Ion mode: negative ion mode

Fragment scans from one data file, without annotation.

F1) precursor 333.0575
Product m/z | 150.977 | 152.974 | 153.001 | 171.009 | 218.875 | 220.917 | 241.015
Height | 6 | 36 | 100 | 24 | 7 | 4 | 21

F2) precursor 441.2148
Product m/z | 137.030 | 145.033 | 158.045 | 160.018 | 171.004 | 171.049 | 201.016 | 209.060 | 226.136 | 245.020 | 269.217 | 280.865 | 287.102 | 287.222 | 287.237 | 342.809
Height | 15 | 80 | 21 | 26 | 66 | 8 | 11 | 18 | 37 | 45 | 19 | 17 | 21 | 100 | 30 | 19

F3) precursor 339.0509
Product m/z | 101.039 | 125.042 | 127.057 | 143.051 | 153.036 | 155.053 | 167.053 | 171.048 | 179.053 | 183.047 | 195.048 | 197.029 | 210.036 | 221.066 | 223.046 | 235.045 | 236.053 | 249.061
Height | 21 | 15 | 32 | 25 | 24 | 48 | 66 | 27 | 17 | 32 | 36 | 26 | 100 | 41 | 41 | 21 | 20 | 23

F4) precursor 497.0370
Product m/z | 165.004 | 185.029 | 193.023 | 205.057 | 211.043 | 221.017 | 227.036 | 233.041 | 237.042 | 239.040 | 241.054 | 269.046 | 282.073 | 285.051 | 297.009 | 297.048 | 313.048 | 323.029
Height | 100 | 44 | 57 | 54 | 86 | 83 | 59 | 36 | 36 | 36 | 50 | 70 | 38 | 35 | 40 | 39 | 50 | 43

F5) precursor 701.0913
Product m/z | 211.046 | 227.042 | 267.075 | 293.054 | 321.051 | 339.060
Height | 22 | 6 | 11 | 29 | 13 | 100

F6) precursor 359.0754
Product m/z | 109.017 | 121.027 | 135.005 | 137.024 | 150.033 | 163.008 | 165.022 | 178.030 | 179.038 | 190.998 | 191.032 | 193.017 | 207.034 | 234.022 | 235.025 | 244.064 | 256.035 | 273.051
Height | 15 | 14 | 23 | 48 | 29 | 11 | 100 | 11 | 45 | 9 | 11 | 11 | 29 | 16 | 21 | 11 | 8 | 10

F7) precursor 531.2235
Product m/z | 117.036 | 119.052 | 145.031 | 163.041
Height | 16 | 14 | 100 | 12

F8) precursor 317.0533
Product m/z | 101.028 | 106.979 | 122.838 | 122.977 | 123.977 | 125.022 | 134.977 | 135.138 | 136.990 | 139.000 | 147.045 | 148.991 | 152.994 | 153.022 | 154.974 | 164.997
Height | 16 | 56 | 9 | 53 | 6 | 5 | 100 | 6 | 6 | 8 | 4 | 84 | 34 | 5 | 5 | 41

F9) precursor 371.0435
Product m/z | 115.057 | 139.058 | 141.037 | 141.075 | 143.054 | 150.039 | 155.053 | 167.055 | 169.070 | 184.061 | 185.062 | 195.053 | 211.042 | 213.062 | 237.058 | 239.041 | 241.057 | 255.078
Height | 18 | 12 | 5 | 15 | 100 | 5 | 8 | 62 | 12 | 6 | 7 | 14 | 6 | 16 | 8 | 12 | 5 | 9

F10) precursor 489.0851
Product m/z | 124.017 | 169.015 | 173.029 | 174.035 | 187.041
Height | 45 | 16 | 5 | 100 | 6

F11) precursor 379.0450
Product m/z | 109.029 | 137.029 | 145.031 | 173.027 | 193.018
Height | 4 | 7 | 100 | 64 | 44

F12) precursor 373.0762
Product m/z | 110.005 | 137.993 | 139.004 | 153.013 | 165.997 | 181.018 | 182.026 | 185.064 | 209.007 | 210.024
Height | 70 | 12 | 31 | 20 | 20 | 41 | 100 | 12 | 7 | 46

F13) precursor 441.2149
Product m/z | 145.031 | 169.034 | 171.000 | 173.024 | 197.029 | 223.046 | 235.056 | 263.043 | 265.059 | 269.223 | 280.865 | 287.230 | 342.825 | 367.190
Height | 10 | 6 | 100 | 12 | 12 | 5 | 4 | 9 | 5 | 7 | 10 | 58 | 8 | 13

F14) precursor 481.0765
Product m/z | 145.026 | 153.023 | 173.028 | 195.048 | 211.042 | 221.065 | 223.046 | 232.055 | 248.058 | 249.059 | 251.039 | 265.055 | 277.055 | 279.047 | 307.067 | 321.049 | 335.056 | 363.055
Height | 47 | 50 | 100 | 24 | 20 | 21 | 49 | 21 | 30 | 27 | 60 | 27 | 30 | 19 | 28 | 29 | 18 | 20

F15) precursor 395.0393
Product m/z | 153.036 | 166.041 | 168.024 | 179.049 | 181.029 | 191.053 | 193.052 | 197.033 | 205.033 | 208.053 | 221.023 | 223.046 | 234.039 | 235.051 | 236.050 | 237.023 | 247.048 | 265.012
Height | 24 | 27 | 100 | 23 | 27 | 34 | 96 | 47 | 36 | 25 | 26 | 71 | 25 | 21 | 41 | 47 | 27 | 25
